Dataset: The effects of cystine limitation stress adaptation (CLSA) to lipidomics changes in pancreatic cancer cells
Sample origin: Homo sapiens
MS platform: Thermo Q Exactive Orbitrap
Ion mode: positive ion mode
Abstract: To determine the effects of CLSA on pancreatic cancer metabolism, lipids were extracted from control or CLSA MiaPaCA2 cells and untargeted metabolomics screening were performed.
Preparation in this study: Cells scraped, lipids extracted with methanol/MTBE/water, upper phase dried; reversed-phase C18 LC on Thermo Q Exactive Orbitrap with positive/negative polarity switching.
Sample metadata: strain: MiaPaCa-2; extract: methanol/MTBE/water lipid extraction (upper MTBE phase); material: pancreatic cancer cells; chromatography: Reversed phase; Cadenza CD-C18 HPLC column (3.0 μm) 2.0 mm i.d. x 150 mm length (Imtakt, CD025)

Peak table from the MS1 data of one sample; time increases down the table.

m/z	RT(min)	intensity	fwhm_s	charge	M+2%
471.2201	11.92	6.3e5	14	-	-
454.2648	11.92	6.2e5	19	-	-
482.2596	11.92	5.4e5	70	-	-
330.1910	11.92	5.3e5	81	-	-
255.1590	11.92	5.3e5	37	-	-
397.1834	11.92	5.1e5	17	-	-
496.3120	11.92	4.5e5	24	-	-
195.1381	11.92	4.1e5	57	-	-
446.2752	11.97	1.0e6	53	-	-
506.2961	11.97	6.5e5	89	-	-
276.1442	11.97	6.5e5	150	-	-
452.2854	11.97	5.6e5	147	-	-
552.3378	11.97	5.1e5	45	-	-
283.1153	11.97	4.6e5	24	-	-
385.1831	11.97	4.3e5	26	-	-
415.1937	11.97	4.2e5	19	-	-
524.3067	11.97	3.9e5	45	-	-
197.1173	11.97	3.8e5	26	-	-
507.3357	11.97	3.8e5	49	-	-
457.2046	11.97	3.7e5	19	-	-
474.3427	11.97	3.6e5	40	-	-
432.2594	12.01	8.2e5	262	-	-
420.3319	12.01	7.7e5	102	-	-
564.3377	12.01	4.2e5	85	-	-
383.1677	12.01	3.4e5	52	-	-
516.3167	12.01	3.2e5	50	-	-
332.2067	12.05	1.8e6	322	-	-
360.2744	12.05	1.2e6	282	-	-
493.3202	12.05	5.4e5	66	-	-
486.3425	12.08	3.4e5	53	-	-
274.2012	12.13	1.2e6	141	-	-
734.4971	12.13	5.9e5	9	-	-
289.2203	12.13	5.3e5	95	-	-
258.1700	12.13	4.7e5	98	-	-
486.4156	12.13	4.0e5	20	-	-
608.3641	12.13	3.5e5	64	-	-
362.2536	12.16	4.2e6	141	-	-
374.2537	12.16	3.7e6	138	1	-
404.2643	12.16	3.6e6	323	-	-
376.2330	12.16	3.6e6	318	1	-
420.2592	12.16	3.2e6	321	1	-
390.2486	12.16	2.9e6	323	-	-
346.2224	12.16	2.9e6	318	1	-
388.2694	12.16	2.8e6	321	-	-
402.2851	12.16	2.7e6	321	-	-
376.3420	12.16	2.7e6	10	-	-
360.2380	12.16	2.7e6	325	1	-
432.2957	12.16	2.6e6	321	-	-
434.2749	12.16	2.6e6	323	1	-
364.2329	12.16	2.5e6	325	-	-
392.2644	12.16	2.4e6	318	-	-
378.2486	12.16	2.3e6	321	-	-
334.2223	12.16	2.1e6	141	-	-
318.2275	12.16	1.9e6	325	-	-
304.2118	12.16	1.8e6	323	-	-
476.3220	12.16	1.7e6	141	-	-
330.2274	12.16	1.7e6	321	-	-
316.2118	12.16	1.7e6	106	-	-
406.2435	12.16	1.6e6	190	-	-
478.3013	12.16	1.6e6	321	-	-
290.1961	12.16	1.5e6	325	-	-
302.1962	12.16	1.3e6	330	1	-
372.2745	12.16	1.3e6	318	-	-
209.2013	12.16	1.2e6	286	-	-
386.2537	12.16	1.2e6	319	-	-
358.2224	12.16	1.1e6	61	-	-
260.1856	12.16	1.1e6	234	-	-
394.2438	12.16	1.1e6	61	-	-
272.1492	12.16	1.1e6	273	-	-
350.2173	12.16	1.1e6	68	-	-
508.3120	12.16	1.1e6	131	-	-
688.4942	12.16	1.0e6	10	-	-
434.2385	12.16	9.4e5	69	-	-
319.1946	12.16	9.3e5	70	-	-
352.1965	12.16	9.1e5	36	-	-
604.4001	12.16	8.8e5	10	-	-
330.2638	12.16	8.3e5	133	-	-
390.2122	12.16	8.3e5	65	-	-
344.2067	12.16	8.2e5	71	-	-
370.2587	12.16	7.9e5	73	-	-
272.1857	12.16	7.8e5	21	-	-
350.1809	12.16	7.7e5	48	-	-
462.2701	12.16	7.5e5	92	-	-
242.2843	12.16	7.2e5	17	-	-
300.1806	12.16	7.1e5	111	-	-
269.0995	12.16	6.7e5	16	-	-
306.2274	12.16	6.6e5	44	-	-
227.2481	12.16	6.3e5	14	-	-
404.2279	12.16	6.2e5	89	-	-
566.3534	12.16	6.2e5	79	-	-
227.1278	12.16	6.1e5	85	-	-
271.1541	12.16	5.9e5	10	-	-
306.1546	12.16	5.7e5	23	-	-
422.2383	12.16	5.6e5	45	-	-
480.2801	12.16	5.5e5	20	-	-
152.0706	12.16	5.4e5	39	-	-
610.3794	12.16	5.1e5	48	-	-
155.1067	12.16	4.8e5	59	-	-
157.0859	12.16	4.8e5	57	-	-
346.1859	12.16	4.8e5	74	-	-
425.4466	12.16	4.7e5	12	-	-
294.1548	12.16	4.6e5	17	-	-
344.2794	12.16	4.5e5	103	-	-
165.0911	12.16	4.5e5	52	-	-
474.2700	12.16	4.3e5	33	-	-
508.2755	12.16	4.2e5	50	-	-
294.1916	12.16	4.2e5	16	-	-
437.2578	12.16	4.1e5	35	-	-
352.2329	12.16	4.1e5	31	-	-
288.1442	12.16	4.1e5	16	-	-
327.1414	12.16	4.0e5	31	-	-
478.2647	12.16	4.0e5	58	-	-
428.2644	12.16	4.0e5	38	-	-
286.2376	12.16	3.9e5	101	-	-
288.2533	12.16	3.7e5	53	-	-
606.3843	12.16	3.4e5	29	-	-
299.1486	12.16	3.3e5	23	-	-
390.2849	12.20	3.1e6	143	-	-
536.3433	12.20	1.3e6	136	-	-
342.2274	12.20	8.7e5	96	-	-
448.3271	12.20	7.8e5	136	-	-
521.3517	12.20	4.9e5	26	-	-
478.3376	12.20	4.9e5	71	-	-
359.2621	12.20	4.1e5	40	-	-
316.2845	12.20	3.7e5	35	-	-
400.3057	12.20	3.3e5	44	-	-
522.3277	12.25	8.7e5	136	1	-
223.0964	12.25	4.3e5	51	-	-
422.3112	12.25	4.0e5	90	-	-
450.2335	12.25	3.4e5	36	-	-
522.3635	12.25	3.3e5	26	-	-
516.3531	12.27	3.3e5	37	-	-
422.2751	12.32	1.3e6	325	-	-
538.3585	12.32	5.1e5	71	-	-
422.3262	12.32	4.2e5	110	-	-
458.2748	12.32	3.8e5	79	-	-
199.2169	12.39	4.1e5	10	-	-
273.1695	12.39	3.3e5	53	-	-
432.3323	12.39	3.3e5	24	-	-
159.1937	12.42	7.1e5	131	-	-
270.2064	12.42	3.9e5	17	-	-
186.1125	12.42	3.5e5	74	-	-
408.2593	12.46	6.9e5	236	-	-
737.6031	12.46	6.8e5	8	-	-
369.3054	12.46	6.3e5	10	-	-
179.1067	12.46	3.5e5	73	-	-
537.3464	12.49	4.6e5	63	-	-
333.2103	12.49	4.0e5	13	-	-
308.1703	12.49	3.6e5	32	-	-
403.2886	12.52	7.2e5	138	-	-
438.2698	12.52	4.8e5	23	-	-
248.1856	12.52	3.2e5	68	-	-
403.3572	12.56	1.1e6	9	-	-
504.4775	12.56	9.7e5	9	-	-
286.2013	12.56	4.4e5	17	-	-
220.1180	12.56	4.0e5	42	-	-
536.4076	12.61	2.2e6	13	1	-
402.2487	12.61	1.1e6	290	-	-
404.3008	12.61	1.0e6	318	-	-
460.3270	12.61	9.5e5	99	-	-
476.2857	12.61	8.7e5	313	-	-
520.3484	12.64	1.5e6	316	-	-
449.2941	12.64	8.5e5	185	-	-
790.5591	12.64	8.3e5	18	1	-
384.2744	12.64	5.7e5	106	-	-
496.3118	12.64	3.6e5	63	-	-
414.2849	12.68	6.4e5	139	-	-
367.3358	12.68	5.4e5	8	-	-
394.2801	12.68	4.6e5	28	-	-
342.2638	12.68	4.4e5	69	-	-
546.3268	12.68	3.7e5	13	-	-
488.2855	12.71	4.1e5	23	-	-
226.9515	12.71	3.4e5	17	-	-
526.2860	12.74	3.8e5	102	-	-
419.3155	12.78	5.2e6	27	1	-
188.1282	12.78	9.7e5	242	-	-
300.2169	12.78	5.5e5	131	-	-
477.3686	12.78	3.8e5	15	-	-
291.1632	12.78	3.6e5	25	-	-
372.3107	12.78	3.5e5	79	-	-
472.2905	12.78	3.5e5	13	-	-
289.1839	12.78	3.4e5	39	-	-
516.3532	12.78	3.2e5	28	-	-
506.4207	12.82	3.0e6	27	1	-
478.3892	12.82	2.7e6	30	1	-
446.3113	12.82	2.7e6	325	1	-
181.1223	12.82	4.4e5	44	-	-
441.2977	12.82	4.3e5	11	-	-
365.2366	12.82	3.8e5	27	-	-
232.1543	12.85	1.6e6	324	-	-
326.3417	12.85	1.3e6	12	-	-
276.2169	12.85	7.6e5	93	-	-
444.2956	12.85	7.6e5	254	-	-
213.1122	12.85	4.3e5	31	-	-
427.4622	12.89	7.6e5	9	-	-
258.2064	12.89	4.4e5	112	-	-
424.2907	12.89	3.3e5	13	-	-
564.3740	12.94	4.0e5	10	-	-
225.1121	12.94	3.3e5	40	-	-
239.1278	12.98	3.9e5	40	-	-
